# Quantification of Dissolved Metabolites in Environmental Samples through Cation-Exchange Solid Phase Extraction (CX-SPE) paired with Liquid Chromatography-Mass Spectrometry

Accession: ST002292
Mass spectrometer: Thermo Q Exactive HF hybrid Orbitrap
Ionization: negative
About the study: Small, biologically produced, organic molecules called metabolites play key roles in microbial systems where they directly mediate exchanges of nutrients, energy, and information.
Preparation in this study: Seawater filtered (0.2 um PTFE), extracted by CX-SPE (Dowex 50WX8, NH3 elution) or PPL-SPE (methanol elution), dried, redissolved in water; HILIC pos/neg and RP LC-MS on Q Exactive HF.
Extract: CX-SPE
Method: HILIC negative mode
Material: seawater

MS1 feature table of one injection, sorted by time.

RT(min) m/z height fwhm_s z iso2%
14.23 61.001 2.6e5 6 - -
14.23 212.018 6.5e4 45 - -
14.23 117.045 5.2e4 39 - -
14.23 96.987 5.1e4 40 - -
14.25 61.027 5.3e4 11 - -
14.26 100.490 1.2e5 7 - -
14.26 172.051 5.1e4 43 - -
14.26 215.069 3.8e4 19 - -
14.28 90.009 3.0e5 12 - -
14.28 66.009 2.8e5 8 - -
14.28 216.089 1.1e5 31 - -
14.28 69.008 1.1e5 13 - -
14.28 140.046 1.0e5 26 - -
14.28 225.090 9.6e4 46 - -
14.28 255.101 7.0e4 12 - -
14.28 79.029 7.0e4 22 - -
14.28 162.078 7.0e4 17 - -
14.28 223.074 5.7e4 12 - -
14.28 108.032 4.8e4 23 - -
14.28 93.045 4.8e4 25 - -
14.28 172.071 4.7e4 64 - -
14.28 232.084 4.6e4 17 - -
14.28 251.106 4.2e4 13 - -
14.28 144.020 4.2e4 29 - -
14.28 132.039 3.9e4 21 - -
14.30 65.997 2.0e5 14 - -
14.30 172.063 1.6e5 39 - -
14.30 202.074 1.5e5 40 - -
14.30 116.025 1.4e5 19 - -
14.30 108.056 1.2e5 46 - -
14.30 210.079 1.0e5 12 - -
14.30 174.067 9.3e4 19 - -
14.30 158.047 8.2e4 11 - -
14.30 135.067 8.2e4 10 - -
14.30 160.062 7.1e4 16 - -
14.30 117.020 6.4e4 16 - -
14.30 115.029 6.0e4 17 - -
14.30 159.030 5.2e4 12 - -
14.30 115.014 4.8e4 15 - -
14.30 188.094 4.6e4 20 - -
14.30 207.089 4.6e4 34 - -
14.30 149.035 4.4e4 8 - -
14.30 242.105 4.2e4 23 - -
14.30 224.094 4.1e4 28 - -
14.31 113.035 1.0e5 55 - -
14.31 191.057 7.9e4 13 - -
14.31 191.094 7.6e4 21 - -
14.31 176.057 4.8e4 19 - -
14.31 119.035 4.6e4 12 - -
14.31 164.057 4.3e4 10 - -
14.31 115.050 4.3e4 16 - -
14.31 122.054 4.1e4 27 - -
14.31 168.077 4.0e4 51 - -
14.31 226.074 4.0e4 32 - -
14.31 240.089 3.8e4 32 - -
14.31 164.065 3.7e4 33 - -
14.31 267.101 3.7e4 20 - -
14.33 222.968 3.2e5 17 1 -
14.33 93.034 2.0e5 30 - -
14.33 100.490 1.8e5 11 - -
14.33 171.983 1.6e5 14 - -
14.33 156.996 1.0e5 22 - -
14.33 100.986 9.5e4 12 - -
14.33 95.013 7.1e4 14 - -
14.33 76.003 7.0e4 38 - -
14.33 374.953 6.4e4 14 - -
14.33 212.878 4.7e4 31 - -
14.34 262.961 2.0e5 16 - -
14.34 328.934 1.4e5 15 - -
14.34 79.956 1.4e5 16 - -
14.34 141.000 1.1e5 25 - -
14.34 368.926 9.8e4 16 - -
14.34 434.898 8.8e4 12 - -
14.34 220.976 5.8e4 13 - -
14.34 474.891 5.5e4 10 - -
14.34 97.003 4.6e4 40 - -
14.34 61.009 4.6e4 23 - -
14.36 149.009 2.1e5 31 - -
14.38 288.910 3.9e4 14 - -
14.39 61.116 1.9e5 30 - -
14.41 125.899 7.8e4 34 - -
14.44 84.044 4.2e4 10 - -
14.46 98.024 2.1e5 42 - -
14.47 61.027 6.6e4 12 - -
14.49 146.024 6.8e4 59 - -
14.49 246.899 4.2e4 6 - -
14.51 107.986 6.8e4 13 - -
14.54 61.005 4.4e4 13 - -
14.56 256.927 5.5e4 13 - -
14.57 204.497 6.2e4 16 - -
14.57 150.962 5.8e4 12 - -
14.59 114.935 1.1e5 31 - -
14.59 61.017 4.5e4 8 - -
14.62 216.934 5.6e4 12 - -
14.64 114.935 8.7e4 6 - -
14.64 110.969 8.3e4 14 - -
14.64 200.058 6.3e4 46 - -
14.64 143.035 5.2e4 10 - -
14.65 108.019 2.5e5 34 - -
14.65 111.055 1.9e5 60 - -
14.65 125.035 1.7e5 96 - -
14.65 162.030 4.7e4 15 - -
14.67 224.907 2.2e5 19 - -
14.67 287.954 7.5e4 19 - -
14.67 242.105 5.3e4 22 - -
14.67 366.928 3.9e4 14 - -
14.67 119.044 3.8e4 19 - -
14.69 210.972 2.1e5 23 - -
14.69 370.864 4.7e4 23 - -
14.70 89.990 9.1e4 20 - -
14.70 330.872 8.0e4 22 - -
14.70 200.965 4.6e4 8 - -
14.70 252.902 4.3e4 12 - -
14.72 264.900 1.3e5 21 - -
14.72 94.992 5.7e4 33 - -
14.72 212.016 5.6e4 9 - -
14.72 340.932 4.2e4 7 - -
14.74 262.954 1.1e5 16 - -
14.75 366.839 5.4e4 14 - -
14.75 240.881 3.8e4 14 - -
14.77 209.976 6.6e4 20 - -
14.78 402.806 6.9e4 6 - -
14.80 243.088 6.9e4 21 - -
14.80 90.991 4.9e4 20 - -
14.83 270.940 1.5e5 20 - -
14.83 61.017 1.1e5 13 - -
14.83 348.917 4.5e4 9 - -
14.83 356.889 4.4e4 10 - -
14.83 139.969 4.4e4 8 - -
14.85 120.937 1.1e5 19 - -
14.85 218.905 1.1e5 16 - -
14.85 218.945 8.7e4 12 - -
14.85 492.880 8.2e4 11 - -
14.87 174.937 2.6e5 8 - -
14.87 196.923 2.5e5 9 - -
14.87 191.020 1.2e5 19 - -
14.87 61.998 1.0e5 36 - -
14.87 314.878 7.0e4 12 - -
14.87 612.830 4.7e4 10 - -
14.87 81.952 4.6e4 9 - -
14.87 215.998 4.3e4 16 - -
14.88 61.996 3.2e5 117 - -
14.88 308.049 1.2e5 14 - -
14.88 95.951 1.2e5 18 - -
14.88 254.912 8.8e4 10 - -
14.88 409.002 8.4e4 10 - -
14.88 528.952 7.3e4 10 - -
14.88 500.773 6.3e4 18 - -
14.88 330.893 5.0e4 12 - -
14.88 155.046 4.1e4 19 - -
14.88 195.927 4.0e4 9 - -
14.88 96.712 4.0e4 13 - -
14.88 97.207 3.9e4 15 - -
14.90 336.860 2.5e5 15 - -
14.90 456.809 1.4e5 13 - -
14.90 358.842 1.4e5 17 - -
14.90 230.997 8.8e4 16 - -
14.90 96.941 8.0e4 17 - -
14.90 61.027 7.0e4 11 - -
14.90 598.741 6.6e4 11 - -
14.90 253.915 6.5e4 14 - -
14.90 434.827 5.3e4 8 - -
14.90 648.901 5.3e4 9 - -
14.90 180.942 5.1e4 10 - -
14.90 210.992 4.3e4 13 - -
14.90 232.884 4.2e4 13 - -
14.90 227.331 3.9e4 14 - -
14.91 270.926 3.2e5 14 - -
14.91 260.874 2.2e5 26 - -
14.91 133.040 1.9e5 8 - -
14.91 203.056 1.2e5 15 - -
14.91 134.072 1.2e5 18 - -
14.91 69.008 1.1e5 16 - -
14.91 200.094 1.1e5 16 - -
14.91 478.792 1.0e5 15 - -
14.91 188.058 1.0e5 9 - -
14.91 135.031 9.2e4 15 - -
14.91 139.006 9.2e4 42 - -
14.91 576.759 8.8e4 12 - -
14.91 199.074 8.6e4 5 - -
14.91 348.904 7.9e4 15 - -
14.91 117.020 7.7e4 12 - -
14.91 155.036 7.1e4 18 - -
14.91 196.932 6.8e4 8 - -
14.91 226.074 6.1e4 7 - -
14.91 170.047 4.3e4 28 - -
14.91 197.083 4.0e4 13 - -
14.91 61.009 4.0e4 32 - -
14.91 220.084 4.0e4 6 - -
14.91 131.043 3.9e4 11 - -
14.93 238.892 2.5e5 21 - -
14.93 134.915 9.3e4 16 - -
14.95 61.036 7.3e4 43 - -
14.95 172.071 4.1e4 12 - -
14.95 110.071 3.8e4 95 - -
14.96 380.824 8.5e4 21 - -
14.98 227.328 5.2e4 57 - -
14.98 184.991 5.2e4 14 - -
14.98 272.922 4.0e4 13 - -
15.00 61.010 4.0e4 13 - -
